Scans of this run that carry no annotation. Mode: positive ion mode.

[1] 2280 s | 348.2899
    348.286 <999>
    346.261 <350>
    346.253 <216>
    346.240 <343>
    336.146 <395>
    333.108 <142>
    317.235 <194>
    313.252 <246>
    308.262 <283>
    304.867 <261>
    303.015 <425>
    301.204 <313>
    300.886 <261>
    293.164 <291>
    277.214 <216>
    236.792 <268>
    227.040 <246>
    123.979 <82>
    117.067 <261>

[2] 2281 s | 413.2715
    413.269 <474>
    411.325 <157>
    411.282 <359>
    411.192 <364>
    411.079 <124>
    410.366 <170>
    410.305 <161>
    397.296 <345>
    395.348 <152>
    395.312 <134>
    393.309 <249>
    389.187 <184>
    376.277 <207>
    374.324 <170>
    374.277 <175>
    371.161 <129>
    367.963 <129>
    366.187 <198>
    347.186 <166>
    345.224 <134>
    344.231 <419>
    343.257 <175>
    343.221 <999>
    341.818 <124>
    321.989 <152>
    313.213 <184>
    287.703 <189>
    266.179 <193>
    237.047 <180>
    212.016 <138>
    203.241 <193>
    196.069 <175>
    181.980 <180>
    156.024 <180>
    155.099 <152>
    108.042 <253>

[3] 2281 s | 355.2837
    355.285 <999>
    353.354 <116>
    353.305 <58>
    353.268 <194>
    353.199 <149>
    342.208 <145>
    332.317 <132>
    331.310 <165>
    315.971 <41>
    315.215 <149>
    315.184 <103>
    314.223 <178>
    313.304 <210>
    313.218 <281>
    313.212 <244>
    295.282 <149>
    289.108 <116>
    285.061 <132>
    284.088 <111>
    279.231 <161>
    246.235 <145>
    237.184 <227>
    234.204 <190>
    225.995 <66>
    189.135 <239>
    167.180 <161>
    147.093 <268>
    126.072 <140>
    124.152 <116>
    110.102 <87>
    109.103 <157>
    106.070 <219>
    103.036 <145>
    102.963 <37>

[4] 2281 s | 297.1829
    297.179 <999>
    282.249 <150>
    281.248 <203>
    279.228 <114>
    269.121 <185>
    263.239 <290>
    258.810 <129>
    258.250 <123>
    254.261 <120>
    246.226 <132>
    245.227 <290>
    243.226 <147>
    240.094 <123>
    233.095 <161>
    221.223 <132>
    212.111 <159>
    207.168 <135>
    194.862 <114>
    193.153 <242>
    192.115 <155>
    183.133 <138>
    180.137 <141>
    179.143 <120>
    177.163 <147>
    175.145 <138>
    165.130 <153>
    155.150 <188>
    153.129 <144>
    151.109 <123>
    146.859 <194>
    141.124 <117>
    139.111 <155>
    135.119 <144>
    133.103 <180>
    123.117 <120>
    97.100 <111>

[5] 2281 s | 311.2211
    311.219 <999>
    309.250 <41>
    309.200 <57>
    309.148 <70>
    298.913 <65>
    297.155 <49>
    291.158 <77>
    281.196 <49>
    265.165 <78>
    252.261 <34>
    226.040 <49>
    214.089 <95>
    207.110 <60>
    202.131 <93>
    184.957 <62>
    183.203 <72>
    182.992 <67>
    178.980 <67>
    170.081 <26>
    167.958 <72>
    149.129 <60>
    124.008 <59>
    67.953 <73>

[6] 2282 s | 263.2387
    261.131 <999>
    251.131 <218>
    248.125 <228>
    245.225 <168>
    221.106 <198>
    213.100 <74>
    212.129 <228>
    191.129 <272>
    187.038 <84>
    165.170 <257>
    97.062 <183>

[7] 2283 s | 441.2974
    439.260 <809>
    438.329 <464>
    438.292 <500>
    435.203 <381>
    425.364 <618>
    424.257 <416>
    423.340 <511>
    399.114 <381>
    397.685 <500>
    376.323 <393>
    375.252 <500>
    371.151 <523>
    359.218 <428>
    346.726 <547>
    344.227 <428>
    343.158 <452>
    341.213 <535>
    338.220 <488>
    292.024 <523>
    284.166 <404>
    283.187 <535>
    277.214 <583>
    263.122 <500>
    246.132 <464>
    241.143 <547>
    218.150 <381>
    207.095 <535>
    202.114 <999>
    197.129 <583>
    181.093 <416>
    173.030 <440>
    171.115 <595>
    144.110 <523>
    137.057 <369>
    134.155 <404>
    133.102 <357>

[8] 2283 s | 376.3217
    376.319 <999>
    374.300 <269>
    373.885 <36>
    373.243 <137>
    364.150 <75>
    346.189 <104>
    344.216 <36>
    337.197 <106>
    335.140 <80>
    333.206 <47>
    331.103 <116>
    294.278 <135>
    287.170 <122>
    285.269 <65>
    277.231 <85>
    264.158 <106>
    241.192 <54>
    162.107 <93>
    151.100 <137>
    136.071 <91>
    130.960 <80>
    93.049 <116>
    71.994 <160>
    48.057 <93>

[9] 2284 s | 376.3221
    376.319 <999>
    374.713 <41>
    374.314 <214>
    370.922 <41>
    358.276 <76>
    346.686 <101>
    343.239 <119>
    338.100 <90>
    337.212 <83>
    335.224 <67>
    335.144 <69>
    330.243 <78>
    318.072 <34>
    316.134 <69>
    294.756 <78>
    270.850 <71>
    266.099 <76>
    264.201 <83>
    231.140 <124>
    178.082 <101>
    118.871 <71>
    98.965 <71>

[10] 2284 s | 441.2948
    441.291 <999>
    439.318 <152>
    439.280 <302>
    439.243 <185>
    438.309 <130>
    437.743 <91>
    429.023 <94>
    426.341 <165>
    425.330 <152>
    423.320 <133>
    421.938 <117>
    404.761 <133>
    399.246 <107>
    393.216 <94>
    386.258 <146>
    385.305 <97>
    377.277 <165>
    356.220 <97>
    356.171 <156>
    352.200 <94>
    348.228 <110>
    327.192 <162>
    324.869 <198>
    321.258 <126>
    285.118 <172>
    283.160 <188>
    263.222 <136>
    234.162 <101>
    213.042 <130>
    206.195 <136>
    202.960 <97>
    201.117 <256>
    181.158 <182>
    173.077 <117>
    155.144 <136>
    136.868 <94>

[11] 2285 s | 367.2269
    367.224 <999>
    365.290 <462>
    365.229 <350>
    365.186 <624>
    365.127 <412>
    350.354 <487>
    349.227 <400>
    341.263 <362>
    335.126 <362>
    335.078 <462>
    326.222 <537>
    325.224 <674>
    324.345 <799>
    324.259 <662>
    311.171 <462>
    307.254 <387>
    297.247 <425>
    297.173 <562>
    283.204 <412>
    261.226 <500>
    216.131 <450>
    188.141 <487>
    118.031 <537>
    108.054 <524>
    84.872 <512>

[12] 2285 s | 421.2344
    421.230 <999>
    419.279 <745>
    419.232 <242>
    419.176 <218>
    418.362 <212>
    405.333 <242>
    404.273 <206>
    404.157 <260>
    391.746 <266>
    384.181 <206>
    371.179 <242>
    363.248 <303>
    363.172 <242>
    361.941 <224>
    360.350 <182>
    353.878 <279>
    345.084 <212>
    341.263 <206>
    337.186 <194>
    330.149 <291>
    324.127 <230>
    322.248 <188>
    321.243 <957>
    287.167 <254>
    280.156 <242>
    263.154 <236>
    251.122 <321>
    247.961 <248>
    226.950 <285>
    218.165 <188>
    158.799 <272>
    130.072 <218>
    123.040 <248>
    109.066 <206>
    104.992 <285>
    91.053 <339>

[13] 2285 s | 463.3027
    463.301 <999>
    461.459 <212>
    461.343 <259>
    461.303 <640>
    461.224 <200>
    460.459 <176>
    460.261 <217>
    449.316 <235>
    443.296 <182>
    443.265 <176>
    425.294 <206>
    415.296 <176>
    405.245 <288>
    403.266 <217>
    400.212 <176>
    394.222 <194>
    392.298 <235>
    392.231 <353>
    384.333 <300>
    370.704 <370>
    344.224 <165>
    321.244 <235>
    312.327 <276>
    304.190 <300>
    294.318 <423>
    263.125 <182>
    218.853 <159>
    216.166 <264>
    198.057 <188>
    193.015 <270>
    179.116 <200>
    155.116 <341>
    141.108 <259>
    136.078 <253>
    127.032 <223>
    86.862 <294>

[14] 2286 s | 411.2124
    409.285 <387>
    408.278 <839>
    408.236 <175>
    395.123 <105>
    394.301 <79>
    393.764 <91>
    392.424 <105>
    372.165 <88>
    368.169 <91>
    347.223 <105>
    344.228 <219>
    343.223 <999>
    341.138 <84>
    335.202 <105>
    325.216 <84>
    319.311 <95>
    309.199 <158>
    308.196 <86>
    289.352 <98>
    279.158 <114>
    265.146 <107>
    264.272 <226>
    260.214 <79>
    244.167 <86>
    237.185 <95>
    228.147 <135>
    206.058 <79>
    201.078 <82>
    189.160 <102>
    186.109 <98>
    185.074 <102>
    162.094 <86>
    160.070 <86>
    135.002 <102>
    123.858 <98>
    108.044 <230>

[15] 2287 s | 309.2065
    309.204 <999>
    307.231 <96>
    307.190 <89>
    289.257 <58>
    274.196 <58>
    270.755 <58>
    241.969 <30>
    238.946 <78>
    222.155 <55>
    221.154 <61>
    219.218 <56>
    205.111 <71>
    202.120 <67>
    194.097 <56>
    188.110 <86>
    181.978 <67>
    173.085 <61>
    169.084 <41>
    163.147 <56>
    162.972 <58>
    152.035 <93>
    141.867 <32>
    137.010 <81>
    135.117 <62>
    134.093 <65>
    122.098 <67>
    121.104 <47>
    121.023 <53>

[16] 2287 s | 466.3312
    466.330 <811>
    464.733 <386>
    464.301 <999>
    463.290 <603>
    448.309 <386>
    448.241 <396>
    410.173 <283>
    405.437 <462>
    405.271 <358>
    402.284 <349>
    401.265 <330>
    400.256 <424>
    397.273 <405>
    391.872 <415>
    343.217 <283>
    341.197 <302>
    330.275 <462>
    314.319 <302>
    313.326 <273>
    297.275 <311>
    294.309 <415>
    289.278 <386>
    265.956 <339>
    264.162 <424>
    257.242 <424>
    202.126 <537>
    198.052 <292>
    197.121 <462>
    190.119 <368>
    188.109 <339>
    182.088 <292>
    169.058 <396>
    163.129 <320>
    135.059 <292>
    122.102 <386>
    83.058 <434>

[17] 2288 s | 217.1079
    217.106 <999>
    187.101 <183>
    174.094 <221>
    164.989 <235>
    161.076 <187>
    149.095 <192>
    130.067 <207>

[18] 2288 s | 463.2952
    461.454 <754>
    461.306 <877>
    461.230 <911>
    460.337 <947>
    454.822 <877>
    447.252 <736>
    445.292 <771>
    419.262 <649>
    407.282 <666>
    401.315 <596>
    393.236 <719>
    391.266 <578>
    390.264 <508>
    383.227 <789>
    376.208 <596>
    370.172 <911>
    351.181 <771>
    347.920 <771>
    346.316 <754>
    326.732 <999>
    294.322 <578>
    292.174 <684>
    280.289 <789>
    253.149 <877>
    243.133 <824>
    202.159 <964>
    202.117 <701>
    199.094 <736>
    193.120 <631>
    189.127 <666>
    186.087 <701>
    176.916 <561>
    152.070 <649>
    146.987 <543>
    145.052 <736>
    142.057 <929>

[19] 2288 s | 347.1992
    347.195 <999>
    345.242 <208>
    345.205 <80>
    345.162 <108>
    344.225 <83>
    344.099 <55>
    331.169 <93>
    329.247 <60>
    313.097 <125>
    307.220 <80>
    304.260 <75>
    302.670 <93>
    302.251 <78>
    292.752 <65>
    286.228 <85>
    223.137 <93>
    221.110 <93>
    207.139 <100>
    201.216 <130>
    189.089 <110>
    164.017 <80>
    151.103 <110>
    106.066 <100>
    74.078 <158>

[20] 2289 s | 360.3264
    360.323 <999>
    358.375 <179>
    358.345 <164>
    358.194 <174>
    358.119 <114>
    357.291 <159>
    354.342 <194>
    345.207 <159>
    343.258 <169>
    327.099 <164>
    321.223 <154>
    301.215 <204>
    268.290 <219>
    264.137 <219>
    251.065 <318>
    241.239 <179>
    237.151 <214>
    225.040 <283>
    208.119 <189>
    176.911 <253>
    169.014 <253>
    158.972 <144>
    147.088 <179>
    142.976 <224>
    128.066 <149>
    120.110 <144>
    91.062 <259>

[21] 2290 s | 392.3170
    392.312 <383>
    390.456 <248>
    390.305 <631>
    390.267 <608>
    389.299 <263>
    389.257 <593>
    377.339 <233>
    375.303 <233>
    375.256 <255>
    374.243 <308>
    353.208 <263>
    352.241 <443>
    348.284 <293>
    336.292 <293>
    313.210 <278>
    302.137 <210>
    301.018 <263>
    276.189 <308>
    265.278 <390>
    239.232 <285>
    234.144 <338>
    222.178 <330>
    221.178 <999>
    218.162 <270>
    210.224 <233>
    192.140 <225>
    185.136 <270>
    184.072 <398>
    178.124 <360>
    164.101 <346>
    150.090 <308>
    141.103 <285>
    134.093 <353>
    124.079 <390>

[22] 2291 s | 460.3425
    460.339 <999>
    458.464 <76>
    458.319 <119>
    458.230 <79>
    457.379 <121>
    457.341 <79>
    457.304 <116>
    457.265 <135>
    448.279 <82>
    447.257 <90>
    445.282 <79>
    424.335 <110>
    402.220 <96>
    401.220 <158>
    388.302 <96>
    386.157 <90>
    383.278 <144>
    363.248 <76>
    347.194 <116>
    342.230 <87>
    330.243 <147>
    329.185 <158>
    254.245 <127>
    184.098 <104>
    170.912 <76>
    165.800 <113>
    161.015 <158>
    157.027 <116>
    149.870 <82>
    135.082 <116>
    116.992 <79>

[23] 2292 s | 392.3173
    392.318 <999>
    390.309 <367>
    390.266 <229>
    390.220 <146>
    389.266 <387>
    380.451 <158>
    377.285 <150>
    374.304 <130>
    374.296 <162>
    345.165 <213>
    332.251 <178>
    330.246 <178>
    329.271 <142>
    323.263 <194>
    322.253 <154>
    288.685 <130>
    276.185 <166>
    275.230 <126>
    264.203 <166>
    262.181 <166>
    259.149 <142>
    251.175 <154>
    250.202 <209>
    250.176 <438>
    239.247 <190>
    238.181 <186>
    223.074 <166>
    222.184 <146>
    221.178 <379>
    220.161 <245>
    178.122 <221>
    174.133 <158>
    150.089 <186>
    149.024 <158>
    137.098 <217>
    135.068 <166>

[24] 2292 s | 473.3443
    473.339 <999>
    471.334 <362>
    471.276 <238>
    471.190 <280>
    460.292 <207>
    405.425 <197>
    405.241 <595>
    402.279 <191>
    390.660 <191>
    363.111 <233>
    360.240 <223>
    354.135 <259>
    299.824 <269>
    280.755 <191>
    256.094 <492>
    229.124 <269>
    223.110 <202>
    177.101 <212>
    176.088 <248>
    175.058 <233>
    162.089 <238>
    156.084 <336>
    155.020 <223>
    154.003 <217>
    153.001 <228>
    151.022 <223>
    137.022 <181>
    124.105 <285>
    122.989 <217>
    122.095 <243>
    122.012 <186>
    121.015 <383>
    118.111 <217>
    116.070 <212>
    95.058 <238>
    73.951 <233>

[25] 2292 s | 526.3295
    526.327 <699>
    524.719 <243>
    524.600 <321>
    524.537 <250>
    524.446 <271>
    524.359 <542>
    523.596 <999>
    523.440 <293>
    523.348 <285>
    512.350 <335>
    512.175 <250>
    486.475 <250>
    471.333 <385>
    461.283 <257>
    455.305 <278>
    455.203 <243>
    442.298 <271>
    340.194 <357>
    308.129 <300>
    305.245 <357>
    299.308 <278>
    285.242 <264>
    283.029 <243>
    264.145 <285>
    250.221 <300>
    248.091 <243>
    233.261 <264>
    232.140 <335>
    231.061 <328>
    204.139 <514>
    204.032 <271>
    147.117 <307>
    137.054 <314>
    73.941 <464>

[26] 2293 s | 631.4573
    631.454 <627>
    629.547 <206>
    629.508 <197>
    629.433 <302>
    629.190 <128>
    628.471 <113>
    613.451 <235>
    574.483 <122>
    486.274 <139>
    460.182 <128>
    455.344 <113>
    437.285 <134>
    404.309 <154>
    352.258 <320>
    351.251 <999>
    349.265 <206>
    343.221 <136>
    336.228 <119>
    335.215 <131>
    332.713 <139>
    326.171 <122>
    319.297 <113>
    313.280 <142>
    303.251 <116>
    302.245 <874>
    290.243 <116>
    282.247 <116>
    273.228 <148>
    240.097 <113>
    207.087 <145>
    203.048 <122>
    190.078 <125>
    188.109 <113>
    187.071 <151>
    147.117 <139>
    115.880 <148>

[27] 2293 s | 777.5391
    777.535 <999>
    775.540 <241>
    775.474 <125>
    774.550 <183>
    773.536 <159>
    755.481 <137>
    744.516 <156>
    738.621 <131>
    716.335 <122>
    662.421 <122>
    641.590 <153>
    587.508 <134>
    553.334 <150>
    498.366 <122>
    498.259 <125>
    475.264 <144>
    471.265 <131>
    454.258 <125>
    451.350 <125>
    378.236 <128>
    351.250 <159>
    338.283 <153>
    288.186 <140>
    283.827 <128>
    267.125 <171>
    260.169 <128>
    227.166 <153>
    224.163 <159>
    185.074 <119>
    184.072 <458>
    181.043 <131>
    180.123 <125>
    147.105 <122>
    146.982 <128>
    103.077 <128>
    94.084 <119>

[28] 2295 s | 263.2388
    263.240 <711>
    261.132 <999>
    248.115 <432>
    244.040 <306>
    229.851 <207>
    223.099 <378>
    220.114 <351>
    202.123 <432>
    189.166 <396>
    179.177 <720>
    173.132 <342>
    141.129 <441>
    109.107 <468>
    109.066 <333>
    102.885 <234>

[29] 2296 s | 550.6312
    550.631 <845>
    548.847 <92>
    548.629 <146>
    548.342 <142>
    507.219 <105>
    465.248 <109>
    415.277 <125>
    389.343 <156>
    387.329 <90>
    383.286 <80>
    335.265 <84>
    331.188 <92>
    303.224 <99>
    294.323 <105>
    281.266 <109>
    257.258 <95>
    213.836 <78>
    203.871 <101>
    203.100 <115>
    201.151 <99>
    200.103 <95>
    184.088 <113>
    167.088 <90>
    166.053 <999>
    161.136 <92>
    158.962 <107>
    151.076 <105>
    150.092 <111>
    149.023 <78>
    145.103 <88>
    137.076 <92>
    137.057 <166>
    122.952 <82>
    121.948 <119>
    120.086 <86>
    53.966 <97>

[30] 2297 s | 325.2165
    325.213 <999>
    323.190 <168>
    323.107 <177>
    293.150 <198>
    264.243 <134>
    262.261 <146>
    252.741 <194>
    236.111 <129>
    228.096 <185>
    214.019 <125>
    212.892 <95>
    183.125 <177>
    156.077 <181>

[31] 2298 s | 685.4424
    685.433 <170>
    683.556 <82>
    683.473 <84>
    683.434 <291>
    683.393 <86>
    633.368 <80>
    630.473 <99>
    621.511 <76>
    607.327 <80>
    433.285 <102>
    407.378 <80>
    389.145 <88>
    385.219 <78>
    377.212 <91>
    360.754 <95>
    360.326 <393>
    360.199 <88>
    357.246 <84>
    352.254 <209>
    351.252 <999>
    350.962 <101>
    348.201 <99>
    347.195 <129>
    335.206 <86>
    327.207 <84>
    317.222 <112>
    306.178 <76>
    305.211 <108>
    297.196 <78>
    253.843 <102>
    214.159 <84>
    207.141 <76>
    200.762 <88>
    184.068 <80>
    177.109 <91>
    173.145 <76>

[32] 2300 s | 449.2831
    449.282 <959>
    447.336 <269>
    447.273 <208>
    447.259 <244>
    446.325 <172>
    434.248 <254>
    433.250 <999>
    432.276 <505>
    431.268 <791>
    417.289 <172>
    416.242 <222>
    415.234 <519>
    401.222 <516>
    388.212 <283>
    374.187 <197>
    371.309 <175>
    371.216 <175>
    361.257 <175>
    361.185 <258>
    351.255 <330>
    346.153 <179>
    333.159 <168>
    253.152 <193>
    237.102 <175>
    217.140 <183>
    216.134 <304>
    212.103 <172>
    202.124 <286>
    201.124 <190>
    188.106 <179>
    177.053 <175>
    173.087 <186>
    165.104 <186>
    150.090 <175>
    145.047 <222>
    138.095 <168>

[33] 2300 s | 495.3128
    495.309 <999>
    493.375 <165>
    493.319 <131>
    492.334 <113>
    492.239 <107>
    479.349 <125>
    478.352 <143>
    478.294 <122>
    477.308 <213>
    477.300 <140>
    475.410 <104>
    464.282 <140>
    463.284 <353>
    454.360 <134>
    453.362 <149>
    453.264 <149>
    450.311 <128>
    440.343 <104>
    437.282 <116>
    430.239 <143>
    427.289 <168>
    401.231 <116>
    395.228 <210>
    378.074 <134>
    343.191 <107>
    340.199 <104>
    339.344 <116>
    188.103 <165>
    187.822 <152>
    178.095 <119>
    177.117 <183>
    165.163 <131>
    161.094 <149>
    160.118 <140>
    137.068 <116>
    133.088 <143>

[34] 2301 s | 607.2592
    607.256 <999>
    605.559 <162>
    605.424 <541>
    605.295 <178>
    605.114 <188>
    605.060 <165>
    604.512 <178>
    604.424 <159>
    592.252 <146>
    585.043 <204>
    581.287 <159>
    580.275 <175>
    579.268 <204>
    565.243 <159>
    551.599 <140>
    548.241 <207>
    547.230 <366>
    546.412 <130>
    538.053 <124>
    532.457 <159>
    506.232 <162>
    505.259 <140>
    491.227 <130>
    489.230 <156>
    479.321 <178>
    475.208 <140>
    453.203 <146>
    446.204 <191>
    348.184 <130>
    347.195 <124>
    339.147 <156>
    327.282 <134>
    274.199 <159>
    181.046 <162>
    164.987 <137>
    145.124 <153>

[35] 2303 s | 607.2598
    607.255 <999>
    605.750 <115>
    605.422 <202>
    605.361 <113>
    605.329 <162>
    604.747 <125>
    579.253 <127>
    565.224 <108>
    551.408 <113>
    551.256 <106>
    547.277 <110>
    547.230 <193>
    533.215 <108>
    519.240 <268>
    511.325 <113>
    502.214 <118>
    491.212 <110>
    477.959 <103>
    477.212 <106>
    476.226 <101>
    461.262 <108>
    434.221 <108>
    433.211 <108>
    419.254 <113>
    403.861 <101>
    399.190 <103>
    316.233 <101>
    311.108 <141>
    292.279 <110>
    288.159 <110>
    277.138 <103>
    225.111 <103>
    199.128 <108>
    193.095 <162>
    187.092 <120>
    149.982 <115>

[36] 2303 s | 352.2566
    352.255 <776>
    350.294 <526>
    350.263 <289>
    350.194 <512>
    349.279 <539>
    338.210 <697>
    337.273 <999>
    336.168 <289>
    332.297 <500>
    331.303 <854>
    313.294 <381>
    313.217 <500>
    311.196 <263>
    309.196 <631>
    305.208 <223>
    303.189 <618>
    290.151 <329>
    270.160 <394>
    265.252 <657>
    263.239 <644>
    245.218 <526>
    220.146 <526>
    215.987 <631>
    190.805 <263>
    175.148 <276>
    163.142 <605>
    149.129 <578>
    139.903 <591>
    132.135 <355>
    124.854 <605>
    78.918 <801>

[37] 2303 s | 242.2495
    242.250 <999>
    240.154 <311>
    226.139 <158>
    213.127 <247>
    205.162 <183>
    204.946 <129>
    204.158 <267>
    203.034 <178>
    199.119 <223>
    199.013 <134>
    186.125 <173>
    185.123 <84>
    174.131 <104>
    159.062 <193>
    137.087 <336>
    100.082 <237>
    48.021 <307>

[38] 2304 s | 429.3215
    429.317 <999>
    427.295 <118>
    427.244 <123>
    426.355 <60>
    426.259 <77>
    415.234 <68>
    401.203 <60>
    397.868 <66>
    371.152 <72>
    369.227 <68>
    363.225 <74>
    362.221 <57>
    361.272 <57>
    347.260 <61>
    345.202 <55>
    343.221 <58>
    321.322 <71>
    309.161 <55>
    307.148 <74>
    289.144 <101>
    277.132 <58>
    275.102 <66>
    265.282 <66>
    237.148 <61>
    235.103 <57>
    230.768 <71>
    226.956 <61>
    217.149 <61>
    217.085 <80>
    189.092 <57>
    188.117 <65>
    175.148 <83>
    157.082 <69>
    149.045 <60>
    137.078 <61>
    133.049 <69>

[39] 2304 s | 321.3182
    321.315 <201>
    319.293 <331>
    319.260 <415>
    319.220 <999>
    319.151 <175>
    319.076 <363>
    303.317 <104>
    303.230 <240>
    265.256 <396>
    251.254 <396>
    242.771 <337>
    206.201 <260>
    206.083 <214>
    201.947 <169>
    187.136 <208>
    181.155 <285>
    171.925 <344>
    151.073 <52>

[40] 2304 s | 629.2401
    629.238 <717>
    627.492 <178>
    627.406 <209>
    627.265 <261>
    625.618 <204>
    610.365 <165>
    609.378 <165>
    597.217 <478>
    592.353 <230>
    582.414 <187>
    564.463 <161>
    556.205 <178>
    554.227 <513>
    553.219 <999>
    526.202 <182>
    525.219 <226>
    524.228 <165>
    521.722 <226>
    476.208 <161>
    425.270 <178>
    408.756 <178>
    397.289 <217>
    374.074 <248>
    370.382 <182>
    350.198 <178>
    342.359 <182>
    339.249 <161>
    335.133 <261>
    328.236 <209>
    326.707 <256>
    297.237 <165>
    273.133 <165>
    187.155 <174>
    171.125 <230>
    108.087 <308>
    105.036 <191>

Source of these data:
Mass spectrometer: maXis
Study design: Mass spectrometry of mouse samples from a maternal immune stimulation model of autism. Samples cover feces, intestine, cecum, brain and serum, plus plant feed and control runs.
Sample: material: plant feed; run type: medium control; dose: 8 mg per 100 uL
Dataset: Autism MIA mouse model 20140808
